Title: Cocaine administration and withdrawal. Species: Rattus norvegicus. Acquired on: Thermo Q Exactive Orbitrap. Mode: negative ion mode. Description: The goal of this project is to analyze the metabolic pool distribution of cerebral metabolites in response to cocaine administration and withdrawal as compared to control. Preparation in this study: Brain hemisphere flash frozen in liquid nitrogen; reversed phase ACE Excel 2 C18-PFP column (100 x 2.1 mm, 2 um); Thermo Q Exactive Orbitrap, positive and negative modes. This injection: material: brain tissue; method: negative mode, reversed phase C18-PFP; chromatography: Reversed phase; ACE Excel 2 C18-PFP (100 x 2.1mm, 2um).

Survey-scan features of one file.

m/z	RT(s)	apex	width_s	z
395.5	335	6.6e4	3	-
566.9	336	2.3e7	2	1
565.7	336	2.4e6	2	-
615.4	336	5.0e5	4	-
328.0	336	2.5e5	2	-
589.6	336	1.4e5	2	-
930.5	336	1.4e5	2	-
729.3	336	1.1e5	2	-
283.3	336	9.8e7	3	1
329.0	336	1.8e6	2	1
824.4	336	8.4e5	2	1
614.9	336	3.0e5	2	-
586.2	336	1.2e5	2	1
908.5	336	7.6e4	4	-
728.9	336	7.4e4	4	-
629.2	336	7.0e4	3	1
616.0	336	9.2e5	2	1
381.0	336	1.0e5	3	-
366.9	336	9.8e4	3	-
337.2	336	6.8e4	3	1
606.8	337	2.8e5	2	1
231.3	337	1.7e5	2	1
249.3	337	1.4e5	2	1
526.4	337	7.5e4	2	-
225.3	337	7.3e4	4	-
464.4	337	2.4e5	2	-
452.3	337	1.9e5	2	1
554.0	337	1.4e5	2	-
363.3	337	1.2e5	2	-
542.1	337	6.7e4	2	-
887.2	338	1.8e5	3	1
323.1	338	9.7e4	2	1
592.0	338	4.0e5	2	1
578.0	338	3.7e5	2	1
873.3	338	3.0e5	3	1
923.4	338	7.1e4	2	1
359.4	339	2.9e5	2	1
354.9	339	2.0e5	2	1
619.2	339	1.5e5	3	-
618.4	339	1.1e5	2	-
309.3	339	1.1e7	2	1
618.9	339	1.9e5	3	-
502.3	339	6.6e4	2	1
295.3	340	3.8e5	2	-
957.0	340	2.5e5	2	1
658.8	340	1.3e5	1	-
392.1	340	1.1e5	3	-
659.9	340	9.3e4	3	-
348.7	340	9.1e4	2	-
478.3	340	2.5e6	2	1
363.2	340	1.4e6	2	1
275.3	340	8.2e5	2	1
257.2	340	3.0e5	2	1
392.8	340	2.8e5	2	1
219.2	340	1.8e5	3	1
289.3	340	1.6e5	2	1
380.9	340	1.2e5	2	1
561.8	340	7.6e4	2	1
297.3	341	2.1e6	2	1
452.3	341	1.3e6	2	1
568.0	341	1.1e6	2	1
554.1	341	7.8e5	2	1
618.0	341	2.1e5	2	-
945.3	341	1.3e5	2	1
604.1	341	1.2e5	2	-
407.3	341	1.1e5	2	1
538.3	341	9.9e4	2	1
847.5	342	6.6e4	7	-
833.6	342	6.3e4	4	1
594.0	342	2.3e5	2	1
580.1	342	1.5e5	2	1
251.3	343	9.7e4	4	1
245.3	343	8.3e4	2	1
561.8	343	9.9e4	3	-
335.4	344	1.2e5	3	-
478.3	344	1.1e7	2	1
297.3	344	2.6e6	2	1
957.1	344	1.8e6	2	1
389.2	344	7.7e5	2	-
956.5	344	3.0e5	3	-
979.4	344	8.4e4	2	1
315.3	344	6.9e4	2	-
647.7	345	1.9e5	34	-
336.4	345	1.5e5	4	1
375.0	345	9.2e4	2	-
695.4	345	8.2e5	2	1
349.1	345	1.3e5	2	-
618.0	346	9.6e5	2	1
604.1	346	5.6e5	2	1
588.2	346	1.2e5	2	1
710.9	346	7.9e4	2	1
693.5	346	6.7e4	2	-
466.4	347	7.5e4	2	1
594.0	347	1.3e6	2	1
580.1	347	7.5e5	2	1
564.2	347	1.2e5	2	1
433.3	347	7.0e4	2	1
389.2	347	6.9e6	2	1
283.2	347	3.0e6	2	1
301.3	347	2.2e6	2	1
375.0	347	8.1e5	2	1
407.0	347	7.5e5	2	1
315.2	347	7.0e5	2	1
492.3	347	2.8e5	2	1
297.3	347	2.4e5	2	1
323.4	347	1.8e5	3	1
403.2	347	1.5e5	2	1
405.3	347	8.5e4	2	-
889.0	347	6.6e4	6	-
418.7	348	1.0e6	2	1
417.6	348	3.0e5	2	-
239.2	348	1.7e5	2	1
406.3	348	1.3e5	3	-
750.8	348	1.1e5	2	-
873.3	349	2.9e5	15	-
644.2	349	1.4e5	2	-
848.3	349	7.4e4	9	1
630.1	350	1.5e5	2	1
645.7	350	1.3e5	33	-
277.2	350	6.9e6	2	1
394.7	350	3.1e6	2	1
365.2	350	2.5e6	2	1
350.9	350	2.1e6	2	1
259.3	350	1.8e6	2	1
291.2	350	4.9e5	2	1
350.0	350	3.5e5	2	-
273.3	350	2.2e5	2	1
368.9	350	1.9e5	3	-
392.9	350	1.9e5	2	-
370.9	350	1.5e5	2	1
702.9	350	1.5e5	2	1
91.0	350	1.1e5	2	1
832.7	350	9.0e4	8	-
227.3	350	9.0e4	2	-
568.1	350	8.7e4	2	1
824.6	350	8.0e4	10	-
810.7	350	6.4e4	15	-
382.9	351	4.3e5	2	1
253.3	351	4.3e5	2	1
646.6	351	4.2e5	32	-
393.7	351	3.5e5	3	-
644.6	351	1.1e5	7	-
370.1	351	9.8e4	2	-
381.4	351	7.5e4	1	-
886.6	351	7.1e4	8	-
874.3	351	1.9e5	11	-
556.1	351	1.9e5	2	1
570.0	351	1.8e5	2	1
846.9	351	1.0e5	3	-
517.5	351	7.1e4	4	-
834.4	352	7.1e4	10	-
833.8	352	7.7e4	8	-
473.8	352	6.8e4	2	-
311.4	353	1.3e7	2	1
623.2	353	2.6e5	2	1
357.0	353	1.7e5	2	1
459.5	353	7.1e4	5	1
888.2	354	1.2e5	2	-
415.2	354	1.1e5	2	-
606.1	354	9.5e4	2	1
638.9	354	7.7e4	2	-
492.4	354	6.8e4	2	-
345.3	354	2.7e5	37	1
619.9	354	1.2e5	2	1
872.6	354	6.8e4	6	-
253.3	355	4.1e6	3	1
370.8	355	1.8e6	2	1
326.9	355	1.1e6	2	1
326.3	355	4.4e5	2	-
596.0	355	4.9e5	2	1
582.1	355	4.1e5	2	1
462.3	355	1.4e5	2	1
665.8	355	6.5e4	2	-
391.2	356	7.7e5	2	-
285.3	356	5.4e5	2	1
337.4	356	3.2e5	2	1
376.7	356	2.2e5	3	-
569.9	356	9.8e5	3	1
570.1	357	8.2e5	4	1
556.1	357	7.5e5	2	1
433.0	357	1.9e5	2	1
540.3	357	1.4e5	2	1
400.7	357	1.2e5	3	-
578.0	357	6.3e4	3	-
415.2	357	1.1e6	2	1
309.3	357	1.7e5	2	1
401.1	357	1.2e5	3	1
444.5	357	1.2e5	1	-
341.2	357	1.1e5	2	1
279.3	357	7.4e5	2	1
396.8	357	4.5e5	2	1
480.4	357	3.9e5	2	1
352.9	357	2.7e5	2	1
445.4	357	1.4e5	15	-
407.4	359	1.4e5	2	-
394.4	359	1.4e5	2	-
847.2	359	1.0e5	4	-
391.2	359	7.0e6	2	1
303.3	359	6.4e6	2	1
285.3	359	5.0e6	2	1
